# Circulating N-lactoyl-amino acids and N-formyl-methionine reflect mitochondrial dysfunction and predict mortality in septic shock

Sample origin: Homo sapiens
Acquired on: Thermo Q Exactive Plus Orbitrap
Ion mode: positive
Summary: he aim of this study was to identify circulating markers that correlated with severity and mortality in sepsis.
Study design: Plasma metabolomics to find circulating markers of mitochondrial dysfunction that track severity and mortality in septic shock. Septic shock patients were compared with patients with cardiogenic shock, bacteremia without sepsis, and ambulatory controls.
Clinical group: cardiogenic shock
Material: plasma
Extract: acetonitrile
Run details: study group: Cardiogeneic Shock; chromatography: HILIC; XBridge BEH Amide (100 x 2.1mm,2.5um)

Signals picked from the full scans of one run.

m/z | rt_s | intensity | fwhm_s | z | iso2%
114.091 | 491 | 5.0e5 | 202 | - | -
175.125 | 491 | 4.5e5 | 20 | - | -
80.049 | 491 | 4.3e5 | 12 | - | -
359.164 | 491 | 3.3e5 | 11 | 1 | -
185.069 | 491 | 2.1e5 | 15 | - | -
85.065 | 491 | 1.6e5 | 15 | - | -
345.148 | 491 | 1.5e5 | 15 | - | -
101.107 | 491 | 1.1e5 | 10 | - | -
527.251 | 491 | 9.4e4 | 10 | - | -
479.123 | 491 | 6.3e4 | 14 | - | -
146.081 | 491 | 5.9e4 | 445 | - | -
463.161 | 491 | 4.9e4 | 17 | - | -
315.200 | 491 | 4.8e4 | 14 | - | -
457.021 | 491 | 3.6e4 | 78 | - | -
128.071 | 493 | 8.4e5 | 15 | 1 | 4
98.096 | 493 | 4.3e5 | 10 | - | -
117.102 | 493 | 1.4e5 | 12 | - | -
190.157 | 493 | 1.2e5 | 9 | - | -
133.092 | 493 | 7.7e4 | 17 | - | -
536.078 | 493 | 6.8e4 | 20 | 1 | -
293.218 | 493 | 6.5e4 | 14 | - | -
337.182 | 493 | 6.3e4 | 10 | - | -
507.125 | 493 | 5.2e4 | 14 | - | -
505.149 | 493 | 4.2e4 | 14 | - | -
141.139 | 493 | 3.9e4 | 11 | - | -
247.043 | 493 | 3.8e4 | 20 | - | -
351.197 | 493 | 3.8e4 | 9 | - | -
513.235 | 493 | 3.7e4 | 12 | - | -
399.156 | 493 | 3.5e4 | 14 | - | -
100.076 | 494 | 3.9e5 | 20 | - | -
357.249 | 494 | 1.7e5 | 11 | 1 | -
311.035 | 494 | 1.6e5 | 17 | - | -
147.108 | 494 | 1.4e5 | 14 | - | -
144.138 | 494 | 1.3e5 | 10 | - | -
116.066 | 494 | 7.8e4 | 20 | - | -
171.053 | 494 | 7.5e4 | 25 | - | -
477.150 | 494 | 7.1e4 | 16 | - | -
279.203 | 494 | 4.9e4 | 12 | - | -
499.132 | 494 | 4.4e4 | 17 | - | -
168.096 | 494 | 4.3e4 | 468 | - | -
147.123 | 494 | 3.5e4 | 15 | - | -
260.197 | 495 | 3.3e5 | 10 | 1 | -
114.066 | 495 | 2.6e5 | 74 | - | -
179.128 | 495 | 2.3e5 | 11 | 2 | -
492.114 | 495 | 1.1e5 | 25 | - | -
175.086 | 495 | 4.2e4 | 10 | - | -
144.102 | 498 | 4.6e5 | 15 | 1 | -
273.080 | 499 | 1.2e5 | 25 | - | -
514.096 | 499 | 1.1e5 | 25 | 1 | -
231.069 | 499 | 8.6e4 | 27 | - | -
133.103 | 499 | 6.7e4 | 25 | - | -
133.092 | 499 | 6.5e4 | 19 | - | -
126.091 | 499 | 6.1e4 | 17 | - | -
133.093 | 499 | 5.6e4 | 14 | - | -
297.041 | 499 | 4.8e4 | 25 | - | -
130.082 | 499 | 4.7e4 | 9 | - | -
143.118 | 500 | 6.1e4 | 25 | - | -
99.067 | 507 | 7.4e4 | 350 | - | -
146.980 | 507 | 4.2e4 | 299 | - | -
163.108 | 507 | 4.0e4 | 38 | - | -
128.954 | 508 | 8.1e5 | 20 | 1 | -
309.165 | 509 | 3.7e4 | 57 | - | -
234.918 | 512 | 3.5e4 | 193 | - | -
130.123 | 514 | 8.5e4 | 13 | - | -
176.141 | 514 | 7.4e4 | 10 | - | -
197.126 | 514 | 5.6e4 | 10 | - | -
129.139 | 516 | 3.8e4 | 13 | - | -
160.901 | 521 | 3.8e4 | 180 | - | -
144.927 | 522 | 2.4e5 | 209 | - | -
298.187 | 529 | 2.8e5 | 14 | 1 | -
170.092 | 530 | 6.1e5 | 72 | - | -
325.160 | 530 | 3.5e4 | 22 | - | -
390.976 | 538 | 5.1e4 | 66 | - | -
712.993 | 540 | 5.7e4 | 43 | - | -
119.082 | 540 | 4.0e4 | 315 | - | -
128.954 | 542 | 6.5e5 | 10 | - | -
344.014 | 542 | 1.6e5 | 65 | - | -
465.968 | 542 | 1.2e5 | 72 | - | -
302.020 | 542 | 1.2e5 | 65 | - | -
383.965 | 542 | 1.1e5 | 70 | - | -
159.149 | 542 | 9.5e4 | 30 | - | -
368.994 | 542 | 8.4e4 | 66 | - | -
324.001 | 542 | 8.3e4 | 68 | - | -
236.096 | 542 | 4.6e4 | 73 | - | -
389.973 | 546 | 4.0e5 | 72 | - | -
443.986 | 546 | 9.6e4 | 68 | - | -
365.996 | 547 | 5.1e4 | 69 | - | -
363.036 | 547 | 4.9e4 | 55 | - | -
734.975 | 547 | 4.6e4 | 44 | - | -
445.968 | 547 | 3.8e4 | 72 | - | -
315.065 | 549 | 4.2e4 | 72 | - | -
122.081 | 551 | 9.9e5 | 250 | - | -
367.991 | 551 | 8.0e5 | 68 | - | -
128.953 | 551 | 6.6e5 | 5 | - | -
471.976 | 551 | 6.5e4 | 66 | - | -
348.014 | 551 | 5.2e4 | 65 | - | -
509.932 | 551 | 5.1e4 | 73 | - | -
156.077 | 555 | 8.8e5 | 97 | - | -
331.054 | 555 | 2.0e5 | 68 | - | -
405.947 | 555 | 1.0e5 | 68 | - | -
487.950 | 555 | 1.0e5 | 74 | - | -
128.953 | 556 | 6.8e5 | 5 | - | -
153.066 | 556 | 4.0e4 | 470 | - | -
128.954 | 560 | 6.8e5 | 8 | - | -
114.066 | 572 | 2.1e5 | 62 | - | -
128.954 | 589 | 6.9e5 | 25 | - | -
128.954 | 594 | 6.9e5 | 11 | - | -
128.954 | 632 | 7.7e5 | 134 | - | -
142.948 | 632 | 5.8e5 | 156 | - | -
114.066 | 632 | 1.9e5 | 36 | 1 | -
339.038 | 632 | 1.2e5 | 198 | - | -
361.020 | 632 | 6.0e4 | 183 | - | -
107.967 | 639 | 5.8e4 | 231 | - | -
147.113 | 649 | 5.0e5 | 16 | - | -
154.061 | 651 | 3.5e4 | 53 | - | -
147.113 | 653 | 4.6e5 | 83 | - | -
220.925 | 668 | 2.5e5 | 239 | - | -
114.066 | 668 | 1.7e5 | 9 | - | -
242.907 | 668 | 7.2e4 | 182 | - | -
158.922 | 669 | 7.0e4 | 287 | - | -
114.066 | 677 | 1.7e5 | 20 | - | -
340.884 | 677 | 3.9e4 | 189 | - | -
89.035 | 679 | 8.4e4 | 421 | - | -
298.903 | 679 | 4.6e4 | 246 | - | -
142.948 | 683 | 5.8e5 | 36 | - | -
236.899 | 683 | 5.0e4 | 193 | - | -
142.948 | 697 | 5.5e5 | 98 | - | -
262.907 | 697 | 8.4e4 | 202 | - | -
300.892 | 697 | 6.5e4 | 175 | - | -
188.176 | 725 | 1.0e5 | 54 | 1 | -
114.066 | 726 | 1.5e5 | 13 | 1 | -
114.066 | 730 | 1.6e5 | 22 | - | -
118.086 | 743 | 9.5e5 | 9 | - | -
118.086 | 753 | 9.7e5 | 17 | - | -
116.071 | 754 | 4.1e5 | 17 | - | -
114.066 | 754 | 1.4e5 | 7 | - | -
214.032 | 757 | 1.1e5 | 180 | - | -
118.086 | 771 | 9.5e5 | 46 | - | -
114.066 | 779 | 1.4e5 | 24 | - | -
288.196 | 780 | 3.5e4 | 123 | - | -
209.073 | 787 | 3.7e4 | 98 | - | -
116.071 | 788 | 4.1e5 | 103 | - | -
114.066 | 788 | 1.5e5 | 42 | - | -
203.053 | 788 | 7.7e4 | 103 | - | -
106.068 | 788 | 5.5e4 | 164 | - | -
198.943 | 798 | 1.5e5 | 110 | - | -
132.075 | 803 | 3.7e4 | 144 | - | -
210.061 | 804 | 4.3e4 | 81 | - | -
84.044 | 805 | 4.8e5 | 132 | 1 | -
214.090 | 805 | 2.4e5 | 106 | - | -
76.039 | 805 | 4.3e4 | 99 | - | -
188.092 | 805 | 4.1e4 | 190 | - | -
276.921 | 808 | 4.7e4 | 188 | - | -
99.044 | 808 | 4.3e4 | 102 | - | -
347.017 | 809 | 1.7e5 | 120 | - | -
139.050 | 813 | 4.2e4 | 194 | - | -
126.055 | 815 | 9.9e4 | 181 | - | -
368.999 | 815 | 7.0e4 | 125 | - | -
85.028 | 815 | 4.2e4 | 103 | - | -
215.016 | 816 | 2.5e5 | 152 | 1 | -
176.961 | 816 | 1.6e5 | 125 | - | -
100.039 | 816 | 9.7e4 | 214 | - | -
180.087 | 816 | 6.7e4 | 149 | - | -
108.044 | 816 | 6.6e4 | 205 | - | -
118.050 | 820 | 5.1e4 | 107 | - | -
168.998 | 828 | 5.6e4 | 59 | - | -
88.039 | 829 | 5.7e4 | 103 | - | -
210.988 | 829 | 5.1e4 | 78 | - | -
197.001 | 830 | 4.6e4 | 18 | - | -
155.974 | 834 | 1.7e5 | 44 | - | -
124.039 | 834 | 1.1e5 | 360 | - | -
224.965 | 834 | 8.2e4 | 71 | - | -
173.985 | 834 | 5.4e4 | 38 | - | -
316.979 | 834 | 4.2e4 | 88 | - | -
190.107 | 834 | 3.5e4 | 206 | - | -
143.070 | 834 | 3.5e4 | 90 | - | -
239.001 | 836 | 8.8e5 | 92 | - | -
208.991 | 836 | 7.5e5 | 77 | - | -
84.044 | 836 | 5.1e5 | 57 | - | -
104.071 | 836 | 2.7e5 | 506 | - | -
254.975 | 836 | 2.3e5 | 66 | - | -
135.080 | 836 | 1.9e5 | 140 | - | -
88.058 | 836 | 1.8e5 | 125 | - | -
161.024 | 836 | 1.8e5 | 67 | - | -
119.086 | 836 | 1.7e5 | 143 | - | -
274.932 | 836 | 1.0e5 | 79 | - | -
136.076 | 836 | 8.9e4 | 193 | - | -
131.118 | 836 | 7.7e4 | 251 | - | -
209.990 | 836 | 7.2e4 | 78 | - | -
290.906 | 836 | 6.6e4 | 77 | - | -
81.070 | 836 | 4.9e4 | 114 | - | -
113.060 | 836 | 4.5e4 | 98 | - | -
137.133 | 836 | 4.2e4 | 110 | - | -
245.024 | 836 | 3.6e4 | 79 | - | -
103.050 | 837 | 4.3e4 | 158 | - | -
138.055 | 837 | 3.5e4 | 132 | - | -
159.113 | 838 | 7.6e4 | 321 | - | -
286.968 | 838 | 4.2e4 | 91 | - | -
97.065 | 838 | 4.0e4 | 107 | - | -
122.060 | 840 | 8.1e4 | 128 | - | -
